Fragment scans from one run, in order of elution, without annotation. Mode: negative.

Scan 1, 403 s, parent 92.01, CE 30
65.0137 [100] / 80.5716 [15]

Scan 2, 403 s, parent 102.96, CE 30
59.0130 [59] / 61.9874 [30] / 74.9611 [100] / 75.0082 [25] / 92.1045 [25]

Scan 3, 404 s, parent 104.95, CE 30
51.3722 [78] / 58.4332 [86] / 61.4697 [100] / 69.7947 [86] / 76.9589 [96] / 80.4820 [93]

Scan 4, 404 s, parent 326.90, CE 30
102.9483 [36] / 112.9858 [2] / 146.9386 [100] / 174.9563 [3] / 178.0857 [2] / 190.9283 [14]

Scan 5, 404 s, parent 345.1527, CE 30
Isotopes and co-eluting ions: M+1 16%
117.0556 [6] / 137.0240 [19] / 161.0822 [100] / 162.0849 [4] / 255.1217 [2] / 345.1538 [3]

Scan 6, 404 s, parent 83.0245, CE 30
57.7599 [2] / 75.9436 [1] / 83.0247 [100]

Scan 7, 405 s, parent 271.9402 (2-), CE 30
78.9585 [100] / 96.9591 [4] / 111.0197 [84] / 112.0233 [5] / 145.7055 [4] / 148.9197 [4] / 161.0823 [15] / 201.0778 [4]
204.9028 [10] / 223.4443 [4] / 256.8757 [14] / 300.8203 [8] / 311.8367 [5] / 342.8281 [4] / 352.8940 [20] / 414.8557 [5]
464.9228 [6] / 482.0244 [4]

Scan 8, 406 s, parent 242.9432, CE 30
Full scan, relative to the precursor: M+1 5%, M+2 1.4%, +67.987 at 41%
118.9662 [3] / 146.9613 [76] / 174.9561 [100]

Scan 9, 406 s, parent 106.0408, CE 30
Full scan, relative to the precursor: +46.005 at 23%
56.9647 [26] / 60.0007 [21] / 65.0139 [24] / 65.8903 [21] / 106.0409 [100]

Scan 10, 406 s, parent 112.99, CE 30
68.9951 [100] / 84.9902 [5]

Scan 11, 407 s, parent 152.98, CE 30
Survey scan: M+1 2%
64.9981 [15] / 108.9887 [100] / 112.9853 [4] / 152.9782 [20]

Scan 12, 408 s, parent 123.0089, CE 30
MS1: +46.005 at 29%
94.9803 [33] / 95.0136 [100] / 123.0093 [58]

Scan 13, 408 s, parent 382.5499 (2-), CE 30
71.4378 [2] / 78.9585 [100] / 96.9693 [14] / 134.0473 [53] / 135.0510 [4] / 158.9257 [10] / 161.0825 [3] / 178.9488 [4]
211.0019 [9] / 272.9574 [7] / 288.4440 [2] / 339.0771 [15] / 346.0579 [3] / 357.0923 [14] / 408.0121 [8] / 412.1020 [2]
419.0447 [10] / 686.1320 [3]

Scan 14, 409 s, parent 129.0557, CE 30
59.0132 [4] / 61.9877 [100] / 73.0618 [3] / 84.9568 [6] / 84.9846 [53] / 85.0291 [6] / 88.0395 [3] / 90.0878 [3]
99.9249 [3] / 100.9518 [5] / 116.9476 [26] / 129.0557 [14]

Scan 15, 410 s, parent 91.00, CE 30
70.6915 [99] / 74.8370 [94] / 88.2294 [100]

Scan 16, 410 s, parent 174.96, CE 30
118.9663 [11] / 146.9613 [100] / 174.9561 [9]

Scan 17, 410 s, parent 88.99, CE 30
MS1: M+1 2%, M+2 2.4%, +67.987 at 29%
59.0130 [6] / 60.9924 [100] / 88.9877 [63]

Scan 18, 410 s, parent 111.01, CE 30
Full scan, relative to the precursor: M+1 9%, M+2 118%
54.9394 [5] / 66.9937 [8] / 67.0183 [30] / 68.0148 [6] / 68.0246 [6] / 83.0136 [7] / 111.0086 [100]

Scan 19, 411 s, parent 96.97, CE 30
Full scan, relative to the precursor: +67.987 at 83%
78.9585 [100] / 96.9694 [20]

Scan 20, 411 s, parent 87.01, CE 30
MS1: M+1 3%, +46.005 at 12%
78.9828 [3] / 87.0083 [100]

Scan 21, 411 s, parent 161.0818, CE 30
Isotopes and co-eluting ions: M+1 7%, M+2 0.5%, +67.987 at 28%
59.0131 [7] / 71.0132 [9] / 71.0496 [13] / 73.0289 [11] / 85.0289 [7] / 87.0445 [5] / 89.0237 [2] / 99.0447 [45]
100.0483 [2] / 101.0240 [3] / 113.0245 [2] / 115.0401 [16] / 115.0762 [3] / 117.0557 [41] / 118.0591 [3] / 131.0346 [4]
132.9809 [6] / 161.0822 [100]

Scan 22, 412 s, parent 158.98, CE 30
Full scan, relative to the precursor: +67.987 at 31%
102.9885 [31] / 103.9895 [2] / 130.9837 [100] / 131.9845 [12] / 158.9796 [2]

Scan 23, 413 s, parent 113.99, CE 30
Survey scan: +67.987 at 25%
68.9951 [100] / 84.9903 [6]

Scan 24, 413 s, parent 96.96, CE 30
78.9585 [100] / 96.9598 [31]

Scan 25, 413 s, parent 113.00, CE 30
68.9951 [100] / 84.9901 [3]

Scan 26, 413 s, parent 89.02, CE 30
60.9924 [100] / 71.0133 [2] / 89.0240 [60]

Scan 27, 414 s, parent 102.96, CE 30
57.0336 [26] / 59.0130 [100] / 74.0239 [23] / 74.9611 [43] / 75.0082 [31]

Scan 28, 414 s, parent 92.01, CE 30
53.2340 [23] / 65.0137 [100]

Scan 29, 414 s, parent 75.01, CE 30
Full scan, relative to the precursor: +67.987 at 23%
56.2820 [1] / 57.3120 [1] / 72.9924 [3] / 75.0081 [100]

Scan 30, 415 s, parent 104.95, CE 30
83.6545 [100] / 88.4753 [88] / 92.7009 [100]

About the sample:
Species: Zea mays
Instrument: Thermo Q Exactive Orbitrap
Study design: Maize plants were grown under different temperature regimes (normal, hot day, hot day and hot night). Developing kernels were sampled at several days after pollination.
Preparation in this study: Reversed phase LC on ACE Excel 2 C18-PFP column (100 x 2.1 mm, 2 um), Thermo Q Exactive Orbitrap, positive and negative mode.
Sample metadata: treatment: control temperature (normal day / normal night); material: Maize kernel; time: 16 days after pollination; method: negative mode
Project: 2014 Biotron Experiment Metabolites
Accession: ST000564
